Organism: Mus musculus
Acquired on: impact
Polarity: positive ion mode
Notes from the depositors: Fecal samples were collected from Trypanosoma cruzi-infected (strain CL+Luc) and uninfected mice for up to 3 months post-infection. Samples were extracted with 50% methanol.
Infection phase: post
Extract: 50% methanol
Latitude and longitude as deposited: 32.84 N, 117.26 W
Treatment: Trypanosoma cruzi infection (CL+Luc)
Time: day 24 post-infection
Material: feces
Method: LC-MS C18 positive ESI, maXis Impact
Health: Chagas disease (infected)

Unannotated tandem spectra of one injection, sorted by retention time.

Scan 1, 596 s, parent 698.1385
-----
mz=698.138 int=100
mz=117.095 int=8
mz=447.296 int=8
mz=505.337 int=8
mz=389.255 int=7
mz=621.423 int=7
mz=563.379 int=6
mz=679.464 int=6
mz=483.309 int=6
mz=175.137 int=6
mz=425.266 int=5
mz=133.090 int=4
mz=454.287 int=4
mz=653.410 int=4
mz=541.350 int=4
mz=512.328 int=4
mz=99.085 int=4
mz=380.250 int=4
-----

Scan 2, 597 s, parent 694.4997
-----
mz=692.461 int=100
mz=692.795 int=89
mz=692.125 int=87
mz=117.095 int=59
mz=447.295 int=51
mz=175.137 int=49
mz=389.253 int=43
mz=505.338 int=43
mz=563.379 int=39
mz=679.464 int=39
mz=621.421 int=38
mz=157.126 int=30
mz=233.177 int=25
mz=653.411 int=25
mz=483.306 int=24
mz=425.266 int=24
mz=133.090 int=23
mz=454.286 int=23
-----

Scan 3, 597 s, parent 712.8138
-----
mz=712.815 int=100
mz=447.292 int=14
mz=505.331 int=13
mz=563.375 int=12
mz=389.249 int=10
mz=117.095 int=9
mz=621.417 int=9
mz=679.461 int=9
mz=476.301 int=7
mz=175.137 int=7
mz=349.187 int=6
mz=418.257 int=6
mz=697.439 int=5
mz=534.342 int=5
mz=233.179 int=5
mz=157.126 int=5
mz=407.228 int=5
mz=639.395 int=5
-----

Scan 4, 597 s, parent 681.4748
-----
mz=678.455 int=100
mz=117.095 int=97
mz=447.295 int=86
mz=679.457 int=85
mz=678.120 int=83
mz=505.337 int=73
mz=389.254 int=71
mz=175.137 int=70
mz=621.420 int=67
mz=563.377 int=61
mz=678.789 int=52
mz=133.090 int=51
mz=667.427 int=50
mz=233.179 int=47
mz=99.085 int=44
mz=115.080 int=43
mz=157.127 int=43
mz=551.341 int=39
-----

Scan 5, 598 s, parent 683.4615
-----
mz=683.461 int=100
mz=447.295 int=9
mz=117.095 int=7
mz=621.420 int=6
mz=389.254 int=6
mz=505.336 int=6
mz=563.379 int=6
mz=679.460 int=6
mz=490.313 int=6
mz=175.136 int=5
mz=432.273 int=5
mz=461.293 int=5
mz=667.424 int=4
mz=403.251 int=4
mz=519.334 int=4
mz=133.090 int=4
mz=151.089 int=4
mz=409.267 int=4
-----

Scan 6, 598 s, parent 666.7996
-----
mz=663.780 int=100
mz=663.445 int=61
mz=664.113 int=55
mz=117.095 int=35
mz=664.451 int=28
mz=175.137 int=28
mz=447.295 int=26
mz=505.338 int=25
mz=563.377 int=24
mz=389.253 int=19
mz=621.418 int=18
mz=99.085 int=18
mz=157.126 int=16
mz=477.304 int=16
mz=651.430 int=16
mz=233.179 int=16
mz=623.402 int=15
mz=433.278 int=14
-----

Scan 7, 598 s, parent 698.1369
-----
mz=698.137 int=100
mz=447.296 int=10
mz=389.253 int=8
mz=505.336 int=8
mz=621.420 int=8
mz=117.095 int=7
mz=679.462 int=7
mz=563.378 int=7
mz=483.308 int=7
mz=454.286 int=6
mz=425.265 int=6
mz=175.137 int=5
mz=396.244 int=5
mz=512.328 int=5
mz=541.350 int=5
mz=409.269 int=4
mz=653.409 int=4
mz=438.291 int=4
-----

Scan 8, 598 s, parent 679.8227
-----
mz=677.449 int=100
mz=677.785 int=97
mz=678.119 int=94
mz=117.095 int=60
mz=447.295 int=58
mz=505.337 int=55
mz=175.137 int=49
mz=389.253 int=48
mz=563.376 int=45
mz=621.421 int=42
mz=667.425 int=33
mz=461.293 int=33
mz=133.090 int=31
mz=609.383 int=28
mz=432.272 int=27
mz=519.334 int=27
mz=233.179 int=26
mz=377.218 int=25
-----

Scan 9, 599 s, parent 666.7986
-----
mz=663.779 int=100
mz=663.443 int=86
mz=117.095 int=82
mz=447.295 int=73
mz=175.137 int=66
mz=664.115 int=65
mz=505.335 int=64
mz=389.253 int=62
mz=563.378 int=54
mz=621.418 int=54
mz=157.127 int=42
mz=391.233 int=39
mz=468.301 int=36
mz=623.398 int=35
mz=115.080 int=34
mz=449.273 int=33
mz=439.283 int=33
mz=507.316 int=32
-----

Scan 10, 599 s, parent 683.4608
-----
mz=683.461 int=100
mz=447.295 int=9
mz=505.336 int=8
mz=389.253 int=8
mz=117.095 int=7
mz=679.462 int=7
mz=563.378 int=7
mz=621.419 int=7
mz=432.272 int=6
mz=490.314 int=6
mz=461.294 int=6
mz=175.137 int=5
mz=519.333 int=5
mz=667.426 int=5
mz=609.384 int=4
mz=409.269 int=4
mz=380.248 int=4
mz=99.085 int=4
-----

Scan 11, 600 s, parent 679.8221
-----
mz=677.448 int=100
mz=677.783 int=94
mz=678.118 int=82
mz=447.295 int=47
mz=117.095 int=41
mz=175.137 int=38
mz=505.336 int=38
mz=621.419 int=36
mz=563.378 int=36
mz=389.253 int=36
mz=667.426 int=29
mz=490.314 int=26
mz=432.272 int=23
mz=461.291 int=22
mz=233.178 int=21
mz=438.290 int=20
mz=493.301 int=20
mz=157.126 int=19
-----

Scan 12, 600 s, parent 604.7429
-----
mz=604.743 int=100
mz=447.295 int=5
mz=389.253 int=4
mz=505.335 int=4
mz=563.378 int=3
mz=433.279 int=3
mz=549.363 int=3
mz=491.321 int=3
mz=375.238 int=3
mz=431.284 int=3
mz=460.304 int=3
mz=117.094 int=3
mz=489.322 int=2
mz=175.137 int=2
mz=409.270 int=2
mz=313.201 int=2
mz=402.264 int=2
mz=373.240 int=2
-----

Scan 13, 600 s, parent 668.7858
-----
mz=668.786 int=100
mz=447.294 int=9
mz=505.335 int=7
mz=117.095 int=7
mz=389.253 int=7
mz=563.379 int=6
mz=439.280 int=6
mz=621.419 int=6
mz=497.322 int=5
mz=468.301 int=5
mz=175.136 int=5
mz=410.260 int=4
mz=391.232 int=4
mz=526.343 int=4
mz=623.401 int=4
mz=449.273 int=4
mz=438.286 int=4
mz=177.116 int=4
-----

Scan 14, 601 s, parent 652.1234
-----
mz=649.104 int=100
mz=649.438 int=63
mz=648.771 int=57
mz=447.295 int=55
mz=117.095 int=50
mz=505.335 int=46
mz=389.254 int=43
mz=621.420 int=34
mz=175.137 int=34
mz=563.378 int=33
mz=637.416 int=30
mz=463.290 int=28
mz=405.250 int=28
mz=649.773 int=27
mz=521.330 int=27
mz=157.127 int=25
mz=579.373 int=25
mz=99.085 int=22
-----

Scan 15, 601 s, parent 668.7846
-----
mz=668.786 int=100
mz=447.294 int=10
mz=505.336 int=8
mz=389.252 int=8
mz=117.095 int=8
mz=621.418 int=7
mz=563.377 int=7
mz=439.281 int=6
mz=410.260 int=6
mz=175.137 int=6
mz=391.232 int=5
mz=497.323 int=5
mz=380.249 int=5
mz=468.302 int=5
mz=623.399 int=5
mz=381.239 int=4
mz=526.343 int=4
mz=409.267 int=4
-----

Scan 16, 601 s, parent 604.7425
-----
mz=604.743 int=100
mz=389.253 int=5
mz=447.293 int=5
mz=433.279 int=4
mz=505.336 int=4
mz=563.377 int=4
mz=549.360 int=3
mz=117.095 int=3
mz=431.281 int=3
mz=375.236 int=3
mz=491.322 int=2
mz=460.304 int=2
mz=438.292 int=2
mz=313.201 int=2
mz=402.263 int=2
mz=175.137 int=2
mz=489.323 int=2
mz=409.270 int=2
-----

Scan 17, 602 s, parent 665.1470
-----
mz=663.107 int=100
mz=663.442 int=93
mz=662.773 int=88
mz=447.294 int=75
mz=117.095 int=67
mz=505.335 int=64
mz=621.420 int=60
mz=563.378 int=58
mz=389.253 int=56
mz=175.137 int=48
mz=391.232 int=39
mz=449.275 int=37
mz=439.282 int=36
mz=410.261 int=36
mz=623.397 int=35
mz=468.301 int=35
mz=565.357 int=32
mz=233.178 int=31
-----

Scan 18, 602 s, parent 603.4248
-----
mz=447.294 int=100
mz=505.338 int=98
mz=389.254 int=78
mz=433.280 int=75
mz=563.378 int=72
mz=491.319 int=58
mz=117.095 int=54
mz=375.237 int=53
mz=175.137 int=50
mz=431.281 int=45
mz=549.364 int=40
mz=402.260 int=39
mz=489.320 int=39
mz=373.240 int=33
mz=564.382 int=30
mz=371.242 int=29
mz=460.306 int=29
mz=115.079 int=28
-----

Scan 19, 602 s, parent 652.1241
-----
mz=447.295 int=100
mz=117.095 int=85
mz=505.335 int=80
mz=389.253 int=74
mz=563.379 int=71
mz=621.420 int=70
mz=175.136 int=64
mz=649.103 int=51
mz=637.412 int=50
mz=463.289 int=50
mz=405.248 int=49
mz=648.770 int=46
mz=446.288 int=44
mz=579.372 int=41
mz=388.245 int=41
mz=233.177 int=39
mz=649.437 int=38
mz=521.330 int=38
-----

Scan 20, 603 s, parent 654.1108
-----
mz=654.111 int=100
mz=447.293 int=10
mz=505.336 int=8
mz=389.254 int=8
mz=563.377 int=8
mz=117.095 int=7
mz=621.419 int=7
mz=446.287 int=6
mz=475.309 int=6
mz=417.267 int=6
mz=637.415 int=5
mz=405.248 int=5
mz=409.269 int=5
mz=504.329 int=5
mz=175.137 int=5
mz=579.372 int=4
mz=388.245 int=4
mz=463.289 int=4
-----

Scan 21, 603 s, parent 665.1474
-----
mz=663.108 int=100
mz=662.774 int=92
mz=663.443 int=72
mz=447.295 int=47
mz=117.096 int=47
mz=505.335 int=42
mz=563.379 int=40
mz=621.419 int=38
mz=389.253 int=36
mz=175.137 int=36
mz=439.280 int=26
mz=391.232 int=26
mz=468.301 int=26
mz=410.260 int=24
mz=449.273 int=24
mz=623.402 int=24
mz=497.324 int=20
mz=507.315 int=20
-----

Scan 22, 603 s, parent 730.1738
-----
mz=727.154 int=100
mz=726.819 int=93
mz=117.095 int=82
mz=727.485 int=63
mz=175.137 int=51
mz=447.291 int=41
mz=726.480 int=41
mz=157.126 int=40
mz=563.377 int=34
mz=99.085 int=34
mz=727.823 int=34
mz=505.331 int=32
mz=133.090 int=32
mz=621.417 int=31
mz=233.178 int=30
mz=679.459 int=26
mz=115.080 int=25
mz=389.248 int=23
-----

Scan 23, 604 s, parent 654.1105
-----
mz=654.111 int=100
mz=447.295 int=10
mz=389.253 int=9
mz=505.335 int=9
mz=621.418 int=9
mz=117.095 int=8
mz=563.378 int=7
mz=637.413 int=6
mz=446.288 int=6
mz=417.268 int=6
mz=475.308 int=5
mz=175.136 int=5
mz=405.249 int=5
mz=463.289 int=5
mz=388.247 int=5
mz=409.270 int=5
mz=438.290 int=5
mz=504.329 int=4
-----

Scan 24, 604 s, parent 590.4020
-----
mz=590.402 int=100
mz=447.293 int=7
mz=389.253 int=6
mz=505.336 int=5
mz=563.377 int=5
mz=117.095 int=3
mz=467.312 int=3
mz=409.267 int=3
mz=438.290 int=3
mz=380.247 int=2
mz=587.551 int=2
mz=331.211 int=2
mz=496.330 int=2
mz=175.136 int=2
mz=313.202 int=2
mz=506.339 int=2
mz=371.242 int=2
mz=448.298 int=2
-----

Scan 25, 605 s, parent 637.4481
-----
mz=447.295 int=100
mz=634.427 int=96
mz=505.336 int=83
mz=621.421 int=81
mz=389.253 int=81
mz=117.095 int=80
mz=563.379 int=78
mz=477.305 int=70
mz=634.095 int=69
mz=635.168 int=69
mz=419.263 int=68
mz=593.387 int=63
mz=175.137 int=61
mz=635.420 int=56
mz=634.762 int=55
mz=424.275 int=53
mz=634.915 int=52
mz=535.346 int=48
-----

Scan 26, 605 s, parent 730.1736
-----
mz=117.095 int=100
mz=727.153 int=89
mz=175.137 int=87
mz=726.817 int=83
mz=447.291 int=69
mz=505.332 int=67
mz=621.417 int=62
mz=563.374 int=60
mz=726.484 int=59
mz=99.084 int=57
mz=727.484 int=54
mz=389.250 int=53
mz=679.459 int=52
mz=157.126 int=49
mz=233.177 int=46
mz=115.080 int=40
mz=133.090 int=37
mz=349.186 int=36
-----

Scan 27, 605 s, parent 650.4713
-----
mz=447.294 int=100
mz=505.336 int=84
mz=389.253 int=80
mz=563.379 int=72
mz=621.419 int=69
mz=175.136 int=64
mz=117.095 int=60
mz=446.289 int=56
mz=637.415 int=52
mz=648.767 int=50
mz=648.432 int=49
mz=405.249 int=47
mz=463.291 int=45
mz=475.309 int=43
mz=504.331 int=42
mz=579.372 int=41
mz=648.097 int=41
mz=521.331 int=41
-----

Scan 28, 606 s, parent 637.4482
-----
mz=447.294 int=100
mz=117.095 int=88
mz=505.337 int=86
mz=621.420 int=85
mz=563.378 int=85
mz=389.254 int=84
mz=419.264 int=70
mz=477.305 int=61
mz=593.387 int=57
mz=175.136 int=57
mz=535.345 int=54
mz=635.169 int=48
mz=634.428 int=48
mz=424.275 int=45
mz=361.222 int=44
mz=635.423 int=43
mz=453.298 int=43
mz=395.254 int=38
-----

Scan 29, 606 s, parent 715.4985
-----
mz=712.475 int=100
mz=712.143 int=83
mz=117.095 int=70
mz=175.137 int=60
mz=712.813 int=47
mz=447.293 int=45
mz=563.378 int=41
mz=133.090 int=38
mz=157.127 int=37
mz=99.085 int=36
mz=711.806 int=36
mz=233.178 int=36
mz=679.461 int=35
mz=505.336 int=33
mz=621.421 int=33
mz=713.148 int=31
mz=115.080 int=30
mz=711.454 int=29
-----

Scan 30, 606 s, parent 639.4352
-----
mz=639.435 int=100
mz=447.295 int=9
mz=505.335 int=8
mz=389.253 int=7
mz=621.420 int=6
mz=563.379 int=6
mz=419.264 int=6
mz=117.095 int=6
mz=593.388 int=5
mz=477.305 int=5
mz=424.273 int=5
mz=453.296 int=5
mz=482.315 int=5
mz=535.345 int=5
mz=395.255 int=4
mz=175.137 int=4
mz=438.291 int=4
mz=361.223 int=4
-----

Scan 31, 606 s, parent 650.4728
-----
mz=648.433 int=100
mz=447.295 int=97
mz=648.098 int=96
mz=505.337 int=83
mz=389.253 int=76
mz=648.768 int=72
mz=563.378 int=66
mz=621.418 int=65
mz=117.095 int=62
mz=175.137 int=55
mz=637.415 int=55
mz=405.248 int=52
mz=463.290 int=49
mz=446.286 int=47
mz=475.309 int=47
mz=579.373 int=46
mz=504.330 int=36
mz=409.271 int=36
-----

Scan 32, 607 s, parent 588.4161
-----
mz=447.295 int=100
mz=389.253 int=98
mz=505.336 int=80
mz=563.378 int=68
mz=117.095 int=41
mz=438.291 int=40
mz=467.313 int=39
mz=380.248 int=38
mz=313.200 int=36
mz=331.211 int=35
mz=409.269 int=35
mz=371.244 int=31
mz=496.331 int=28
mz=175.137 int=28
mz=448.295 int=27
mz=506.341 int=26
mz=438.796 int=26
mz=564.382 int=23
-----

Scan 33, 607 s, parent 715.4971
-----
mz=712.476 int=100
mz=117.095 int=97
mz=712.142 int=90
mz=447.295 int=84
mz=175.137 int=72
mz=621.418 int=66
mz=563.376 int=65
mz=679.460 int=63
mz=505.336 int=58
mz=389.252 int=56
mz=711.805 int=54
mz=711.451 int=53
mz=712.809 int=50
mz=133.090 int=48
mz=157.126 int=48
mz=99.084 int=45
mz=233.177 int=45
mz=653.410 int=42
-----

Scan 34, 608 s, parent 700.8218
-----
mz=697.803 int=100
mz=697.469 int=76
mz=698.136 int=66
mz=117.095 int=65
mz=175.137 int=52
mz=447.293 int=40
mz=698.469 int=39
mz=505.336 int=32
mz=157.126 int=30
mz=679.461 int=30
mz=563.377 int=27
mz=233.178 int=27
mz=389.254 int=27
mz=621.420 int=26
mz=115.079 int=24
mz=133.090 int=23
mz=99.085 int=22
mz=667.424 int=22
-----

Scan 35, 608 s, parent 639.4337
-----
mz=639.435 int=100
mz=447.295 int=10
mz=389.254 int=7
mz=505.336 int=7
mz=621.418 int=7
mz=117.095 int=6
mz=563.378 int=6
mz=419.263 int=6
mz=424.276 int=5
mz=453.297 int=5
mz=395.255 int=5
mz=477.304 int=5
mz=593.389 int=5
mz=409.270 int=5
mz=438.291 int=5
mz=482.316 int=5
mz=361.221 int=4
mz=175.136 int=4
-----

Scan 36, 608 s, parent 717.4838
-----
mz=717.484 int=100
mz=447.294 int=8
mz=679.461 int=7
mz=117.095 int=7
mz=505.337 int=7
mz=621.419 int=6
mz=389.253 int=6
mz=563.378 int=6
mz=175.136 int=6
mz=711.452 int=5
mz=454.287 int=5
mz=483.306 int=5
mz=541.348 int=5
mz=396.244 int=5
mz=425.265 int=4
mz=133.090 int=4
mz=512.327 int=4
mz=157.125 int=4
-----

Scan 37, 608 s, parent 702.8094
-----
mz=702.809 int=100
mz=117.095 int=7
mz=505.336 int=7
mz=447.295 int=7
mz=679.460 int=5
mz=461.294 int=5
mz=432.272 int=5
mz=621.418 int=5
mz=490.315 int=5
mz=175.136 int=5
mz=563.377 int=5
mz=389.253 int=5
mz=519.337 int=4
mz=99.085 int=4
mz=403.251 int=4
mz=548.355 int=4
mz=433.280 int=3
mz=133.090 int=3
-----

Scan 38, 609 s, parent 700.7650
-----
mz=117.085 int=100
mz=697.745 int=94
mz=697.410 int=83
mz=175.123 int=74
mz=505.295 int=64
mz=679.407 int=60
mz=447.259 int=59
mz=563.332 int=58
mz=621.368 int=48
mz=389.220 int=47
mz=157.113 int=45
mz=698.081 int=45
mz=667.371 int=41
mz=461.254 int=41
mz=99.077 int=41
mz=697.075 int=39
mz=115.070 int=38
mz=133.079 int=37
-----

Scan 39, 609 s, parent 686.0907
-----
mz=683.071 int=100
mz=683.405 int=68
mz=682.734 int=67
mz=117.085 int=35
mz=683.740 int=29
mz=175.122 int=25
mz=447.258 int=24
mz=505.294 int=23
mz=563.332 int=23
mz=389.221 int=20
mz=679.406 int=19
mz=621.368 int=18
mz=651.377 int=17
mz=682.394 int=17
mz=419.230 int=17
mz=99.077 int=16
mz=115.070 int=16
mz=233.160 int=16
-----

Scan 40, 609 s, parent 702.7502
-----
mz=702.752 int=100
mz=447.258 int=8
mz=117.085 int=7
mz=505.295 int=7
mz=679.406 int=6
mz=621.369 int=6
mz=563.332 int=6
mz=490.273 int=5
mz=175.122 int=5
mz=389.222 int=5
mz=461.255 int=5
mz=432.237 int=5
mz=380.217 int=4
mz=403.219 int=4
mz=519.293 int=4
mz=438.255 int=4
mz=133.079 int=4
mz=667.368 int=4
-----

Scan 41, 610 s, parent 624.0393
-----
mz=624.039 int=100
mz=447.258 int=6
mz=389.221 int=6
mz=621.368 int=5
mz=563.333 int=5
mz=505.295 int=5
mz=433.243 int=4
mz=607.357 int=4
mz=375.208 int=4
mz=117.085 int=4
mz=460.266 int=4
mz=491.281 int=4
mz=431.246 int=3
mz=549.318 int=3
mz=402.231 int=3
mz=409.237 int=3
mz=175.123 int=3
mz=380.218 int=3
-----

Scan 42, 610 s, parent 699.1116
-----
mz=697.074 int=100
mz=697.408 int=88
mz=696.740 int=86
mz=447.257 int=58
mz=117.085 int=56
mz=679.407 int=46
mz=175.123 int=46
mz=505.294 int=45
mz=389.221 int=41
mz=563.330 int=40
mz=621.369 int=40
mz=461.257 int=30
mz=233.159 int=29
mz=432.237 int=27
mz=157.113 int=27
mz=490.274 int=27
mz=609.333 int=26
mz=667.372 int=26
-----

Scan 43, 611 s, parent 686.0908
-----
mz=683.071 int=100
mz=117.085 int=73
mz=682.736 int=68
mz=683.403 int=60
mz=175.123 int=58
mz=447.259 int=56
mz=505.294 int=53
mz=621.367 int=47
mz=681.387 int=47
mz=563.332 int=46
mz=679.405 int=44
mz=389.221 int=42
mz=623.350 int=34
mz=449.238 int=32
mz=682.397 int=31
mz=115.070 int=31
mz=565.310 int=31
mz=439.247 int=30
-----

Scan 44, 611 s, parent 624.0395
-----
mz=624.040 int=100
mz=447.259 int=6
mz=389.222 int=5
mz=621.368 int=5
mz=433.244 int=5
mz=505.295 int=5
mz=563.332 int=4
mz=117.086 int=4
mz=549.318 int=4
mz=607.356 int=4
mz=431.246 int=4
mz=491.281 int=3
mz=375.206 int=3
mz=460.266 int=3
mz=402.231 int=3
mz=409.238 int=3
mz=175.122 int=3
mz=467.273 int=2
-----

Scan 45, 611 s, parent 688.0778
-----
mz=688.078 int=100
mz=447.258 int=8
mz=505.295 int=6
mz=679.406 int=6
mz=389.221 int=6
mz=117.086 int=6
mz=563.331 int=6
mz=468.264 int=6
mz=410.226 int=6
mz=621.367 int=5
mz=439.246 int=5
mz=175.122 int=5
mz=497.282 int=5
mz=681.385 int=5
mz=438.254 int=4
mz=623.349 int=4
mz=409.235 int=4
mz=526.300 int=4
-----

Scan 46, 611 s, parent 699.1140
-----
mz=697.074 int=100
mz=696.740 int=84
mz=697.409 int=76
mz=447.258 int=45
mz=117.086 int=44
mz=679.407 int=38
mz=505.295 int=37
mz=175.122 int=36
mz=621.370 int=36
mz=563.333 int=35
mz=389.221 int=31
mz=667.371 int=28
mz=403.219 int=25
mz=461.255 int=25
mz=490.273 int=25
mz=519.292 int=23
mz=432.237 int=23
mz=157.113 int=23
-----

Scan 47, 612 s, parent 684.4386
-----
mz=682.397 int=100
mz=682.737 int=90
mz=117.086 int=70
mz=447.258 int=65
mz=682.064 int=65
mz=505.295 int=60
mz=679.408 int=51
mz=563.331 int=50
mz=175.123 int=50
mz=389.222 int=49
mz=681.387 int=45
mz=621.370 int=45
mz=468.264 int=38
mz=439.246 int=37
mz=623.348 int=37
mz=449.238 int=36
mz=410.225 int=36
mz=497.284 int=35
-----

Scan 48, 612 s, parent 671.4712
-----
mz=668.453 int=100
mz=668.119 int=69
mz=668.785 int=64
mz=447.295 int=42
mz=117.095 int=40
mz=505.336 int=38
mz=389.252 int=37
mz=563.377 int=35
mz=621.418 int=33
mz=175.136 int=33
mz=669.120 int=32
mz=637.415 int=28
mz=405.248 int=28
mz=417.265 int=25
mz=446.288 int=25
mz=115.079 int=23
mz=463.289 int=22
mz=475.308 int=21
-----

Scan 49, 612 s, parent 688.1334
-----
mz=688.133 int=100
mz=447.295 int=8
mz=621.418 int=6
mz=679.460 int=6
mz=117.095 int=6
mz=439.281 int=6
mz=505.335 int=6
mz=389.253 int=6
mz=563.379 int=6
mz=468.301 int=6
mz=410.260 int=5
mz=681.442 int=5
mz=175.137 int=5
mz=497.323 int=5
mz=623.399 int=5
mz=526.345 int=4
mz=438.290 int=4
mz=409.270 int=4
-----

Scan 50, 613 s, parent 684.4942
-----
mz=682.454 int=100
mz=682.791 int=77
mz=682.119 int=69
mz=447.294 int=58
mz=117.095 int=56
mz=621.419 int=51
mz=505.336 int=47
mz=389.253 int=45
mz=681.440 int=44
mz=563.377 int=43
mz=679.459 int=41
mz=175.137 int=40
mz=439.280 int=33
mz=497.323 int=33
mz=410.259 int=32
mz=468.302 int=31
mz=623.401 int=31
mz=391.232 int=29
-----

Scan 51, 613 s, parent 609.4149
-----
mz=609.415 int=100
mz=447.295 int=8
mz=389.253 int=7
mz=505.337 int=7
mz=563.378 int=6
mz=438.290 int=5
mz=409.270 int=4
mz=467.311 int=4
mz=117.095 int=4
mz=496.332 int=3
mz=175.137 int=3
mz=380.249 int=3
mz=313.202 int=3
mz=331.212 int=2
mz=371.246 int=2
mz=506.340 int=2
mz=351.228 int=2
mz=429.284 int=2
-----

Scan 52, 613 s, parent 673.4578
-----
mz=673.458 int=100
mz=447.294 int=8
mz=505.336 int=7
mz=389.253 int=7
mz=117.095 int=7
mz=563.378 int=6
mz=446.289 int=6
mz=621.420 int=6
mz=388.246 int=5
mz=475.309 int=5
mz=417.268 int=5
mz=175.137 int=5
mz=637.416 int=5
mz=504.329 int=5
mz=405.248 int=5
mz=438.290 int=4
mz=463.288 int=4
mz=533.349 int=4
-----

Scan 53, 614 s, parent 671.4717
-----
mz=447.295 int=100
mz=505.337 int=94
mz=117.095 int=92
mz=621.419 int=82
mz=668.452 int=75
mz=563.379 int=74
mz=389.254 int=72
mz=175.137 int=63
mz=405.248 int=58
mz=463.289 int=56
mz=579.374 int=55
mz=637.415 int=55
mz=668.116 int=54
mz=417.268 int=53
mz=446.288 int=52
mz=521.331 int=51
mz=475.309 int=50
mz=668.788 int=43
-----

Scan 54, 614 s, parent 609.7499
-----
mz=609.750 int=100
mz=447.295 int=8
mz=389.254 int=7
mz=505.336 int=6
mz=563.380 int=5
mz=438.290 int=4
mz=409.270 int=3
mz=117.095 int=3
mz=467.312 int=3
mz=380.251 int=3
mz=496.333 int=3
mz=313.203 int=3
mz=175.137 int=2
mz=371.244 int=2
mz=351.229 int=2
mz=467.816 int=2
mz=564.382 int=2
mz=331.211 int=2
-----

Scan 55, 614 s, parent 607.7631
-----
mz=447.295 int=100
mz=505.337 int=74
mz=389.254 int=71
mz=563.379 int=70
mz=438.290 int=42
mz=467.312 int=38
mz=380.250 int=38
mz=409.269 int=38
mz=117.095 int=34
mz=175.137 int=31
mz=331.212 int=29
mz=496.332 int=28
mz=313.202 int=26
mz=564.382 int=25
mz=506.343 int=24
mz=371.243 int=23
mz=525.353 int=22
mz=448.298 int=22
-----

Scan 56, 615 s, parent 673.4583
-----
mz=673.459 int=100
mz=447.295 int=8
mz=505.337 int=7
mz=389.253 int=7
mz=563.378 int=7
mz=621.420 int=6
mz=417.268 int=6
mz=117.095 int=6
mz=446.289 int=5
mz=504.330 int=5
mz=475.309 int=5
mz=388.246 int=4
mz=637.414 int=4
mz=463.291 int=4
mz=409.272 int=4
mz=175.137 int=4
mz=579.374 int=4
mz=438.290 int=4
-----

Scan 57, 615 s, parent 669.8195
-----
mz=447.295 int=100
mz=117.095 int=92
mz=505.338 int=91
mz=389.253 int=77
mz=621.420 int=76
mz=563.379 int=69
mz=668.117 int=65
mz=175.137 int=63
mz=475.309 int=57
mz=405.248 int=57
mz=637.415 int=54
mz=417.268 int=54
mz=446.289 int=52
mz=579.373 int=48
mz=463.291 int=47
mz=438.292 int=45
mz=521.332 int=44
mz=388.247 int=44
-----

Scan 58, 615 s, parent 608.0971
-----
mz=447.294 int=100
mz=505.337 int=86
mz=389.254 int=82
mz=563.377 int=73
mz=438.292 int=48
mz=467.311 int=44
mz=409.271 int=42
mz=117.095 int=41
mz=380.249 int=35
mz=313.202 int=29
mz=331.212 int=29
mz=496.331 int=28
mz=175.137 int=26
mz=438.792 int=24
mz=564.381 int=24
mz=506.339 int=24
mz=371.243 int=23
mz=448.298 int=21
-----

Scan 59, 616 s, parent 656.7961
-----
mz=653.777 int=100
mz=653.440 int=73
mz=117.095 int=69
mz=447.295 int=65
mz=654.112 int=62
mz=505.336 int=59
mz=621.421 int=57
mz=419.265 int=54
mz=389.254 int=53
mz=651.428 int=51
mz=563.377 int=49
mz=477.305 int=44
mz=175.136 int=44
mz=593.388 int=40
mz=535.346 int=39
mz=424.276 int=37
mz=482.318 int=32
mz=395.255 int=31
-----

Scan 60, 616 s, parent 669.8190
-----
mz=447.295 int=100
mz=505.337 int=90
mz=389.254 int=80
mz=621.420 int=79
mz=117.095 int=78
mz=563.377 int=76
mz=668.118 int=67
mz=175.137 int=62
mz=637.415 int=62
mz=446.288 int=59
mz=475.309 int=57
mz=667.781 int=57
mz=463.290 int=56
mz=405.248 int=55
mz=417.268 int=53
mz=667.444 int=53
mz=579.374 int=51
mz=521.333 int=49
-----

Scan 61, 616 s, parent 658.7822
-----
mz=658.783 int=100
mz=447.294 int=9
mz=389.253 int=8
mz=505.337 int=7
mz=117.095 int=7
mz=419.264 int=7
mz=621.421 int=7
mz=477.305 int=6
mz=424.276 int=6
mz=482.316 int=6
mz=651.431 int=6
mz=563.379 int=6
mz=453.297 int=6
mz=361.222 int=5
mz=175.137 int=5
mz=593.389 int=5
mz=395.254 int=5
mz=409.271 int=4
-----

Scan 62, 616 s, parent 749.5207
-----
mz=117.095 int=100
mz=175.137 int=84
mz=746.503 int=82
mz=505.332 int=77
mz=746.164 int=70
mz=447.290 int=62
mz=679.459 int=55
mz=737.503 int=54
mz=563.373 int=54
mz=621.415 int=54
mz=233.178 int=50
mz=99.085 int=50
mz=389.249 int=49
mz=745.830 int=49
mz=133.090 int=49
mz=157.127 int=46
mz=746.836 int=45
mz=115.080 int=39
-----

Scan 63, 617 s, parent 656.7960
-----
mz=447.295 int=100
mz=117.095 int=99
mz=505.336 int=94
mz=651.430 int=89
mz=621.419 int=89
mz=419.263 int=84
mz=563.379 int=83
mz=389.252 int=80
mz=593.388 int=69
mz=477.305 int=67
mz=175.137 int=67
mz=653.778 int=66
mz=535.346 int=64
mz=453.296 int=56
mz=653.442 int=55
mz=424.276 int=52
mz=482.318 int=51
mz=361.221 int=50
-----

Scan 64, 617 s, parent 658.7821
-----
mz=658.782 int=100
mz=447.295 int=8
mz=389.253 int=8
mz=505.337 int=7
mz=117.095 int=7
mz=563.379 int=6
mz=621.419 int=6
mz=424.275 int=6
mz=651.431 int=6
mz=419.263 int=6
mz=453.295 int=6
mz=477.305 int=5
mz=395.254 int=5
mz=593.387 int=5
mz=535.348 int=5
mz=409.269 int=5
mz=438.290 int=4
mz=482.317 int=4
-----

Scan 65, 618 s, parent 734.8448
-----
mz=731.825 int=100
mz=731.491 int=86
mz=117.095 int=80
mz=175.136 int=59
mz=732.161 int=58
mz=731.156 int=45
mz=447.295 int=43
mz=133.090 int=39
mz=679.461 int=38
mz=157.126 int=37
mz=505.336 int=35
mz=99.085 int=34
mz=233.178 int=33
mz=621.419 int=33
mz=115.079 int=32
mz=563.378 int=29
mz=732.499 int=29
mz=711.451 int=28
-----

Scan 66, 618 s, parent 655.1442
-----
mz=447.295 int=100
mz=505.336 int=97
mz=621.420 int=80
mz=651.431 int=79
mz=117.095 int=79
mz=563.379 int=79
mz=389.253 int=73
mz=419.264 int=68
mz=175.137 int=64
mz=477.306 int=61
mz=593.388 int=60
mz=453.295 int=58
mz=482.317 int=57
mz=653.441 int=57
mz=535.346 int=56
mz=424.275 int=54
mz=395.255 int=53
mz=438.292 int=48
-----

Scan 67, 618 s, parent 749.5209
-----
mz=117.095 int=100
mz=447.291 int=80
mz=505.334 int=73
mz=175.137 int=70
mz=746.166 int=69
mz=563.369 int=66
mz=745.828 int=65
mz=679.460 int=65
mz=746.500 int=64
mz=621.416 int=59
mz=737.502 int=55
mz=389.250 int=52
mz=115.079 int=45
mz=233.177 int=44
mz=99.085 int=41
mz=133.090 int=40
mz=534.340 int=39
mz=349.187 int=36
-----

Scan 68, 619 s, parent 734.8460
-----
mz=117.095 int=100
mz=731.491 int=89
mz=731.827 int=86
mz=175.137 int=66
mz=99.085 int=55
mz=621.419 int=55
mz=447.295 int=54
mz=731.154 int=52
mz=157.127 int=51
mz=563.379 int=51
mz=679.462 int=51
mz=389.256 int=50
mz=505.336 int=50
mz=732.159 int=47
mz=133.090 int=46
mz=233.178 int=42
mz=115.079 int=38
mz=483.307 int=36
-----

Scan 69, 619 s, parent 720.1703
-----
mz=717.150 int=100
mz=716.816 int=65
mz=717.485 int=56
mz=117.095 int=49
mz=175.137 int=36
mz=717.821 int=28
mz=447.295 int=24
mz=505.335 int=24
mz=716.478 int=22
mz=99.085 int=21
mz=679.461 int=21
mz=157.126 int=21
mz=233.179 int=21
mz=621.420 int=20
mz=563.377 int=18
mz=389.254 int=17
mz=133.090 int=17
mz=461.292 int=17
-----

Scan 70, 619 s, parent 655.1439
-----
mz=447.295 int=100
mz=505.336 int=94
mz=621.420 int=92
mz=651.431 int=86
mz=563.378 int=85
mz=389.253 int=84
mz=117.095 int=82
mz=419.265 int=74
mz=477.306 int=72
mz=593.389 int=69
mz=175.137 int=68
mz=424.276 int=63
mz=453.297 int=62
mz=482.317 int=59
mz=395.254 int=54
mz=535.347 int=53
mz=361.223 int=53
mz=409.271 int=52
-----

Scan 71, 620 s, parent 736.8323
-----
mz=736.833 int=100
mz=117.095 int=7
mz=447.296 int=7
mz=679.464 int=6
mz=563.378 int=6
mz=389.254 int=6
mz=621.421 int=6
mz=505.338 int=5
mz=175.137 int=5
mz=483.308 int=5
mz=454.285 int=4
mz=409.270 int=4
mz=438.289 int=4
mz=512.328 int=4
mz=157.127 int=4
mz=711.451 int=4
mz=425.266 int=4
mz=541.347 int=4
-----

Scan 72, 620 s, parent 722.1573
-----
mz=722.158 int=100
mz=117.095 int=7
mz=447.296 int=6
mz=175.137 int=5
mz=490.315 int=5
mz=389.253 int=5
mz=505.338 int=5
mz=563.379 int=5
mz=679.461 int=5
mz=621.420 int=4
mz=461.294 int=4
mz=432.276 int=4
mz=99.085 int=4
mz=519.336 int=4
mz=157.126 int=4
mz=438.291 int=4
mz=115.080 int=3
mz=548.356 int=3
-----

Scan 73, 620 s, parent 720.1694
-----
mz=716.814 int=100
mz=717.149 int=97
mz=117.095 int=87
mz=175.137 int=72
mz=447.294 int=64
mz=505.335 int=54
mz=717.486 int=53
mz=716.478 int=51
mz=679.462 int=49
mz=563.376 int=47
mz=621.422 int=46
mz=389.253 int=44
mz=490.315 int=43
mz=157.127 int=42
mz=233.178 int=40
mz=99.085 int=38
mz=432.273 int=37
mz=133.090 int=36
-----

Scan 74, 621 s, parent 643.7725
-----
mz=643.773 int=100
mz=447.295 int=6
mz=117.095 int=5
mz=433.279 int=5
mz=621.419 int=5
mz=505.337 int=5
mz=389.254 int=4
mz=563.380 int=4
mz=491.322 int=4
mz=431.282 int=4
mz=549.362 int=4
mz=607.403 int=4
mz=375.239 int=4
mz=460.305 int=4
mz=489.324 int=4
mz=402.263 int=3
mz=409.270 int=3
mz=175.137 int=3
-----
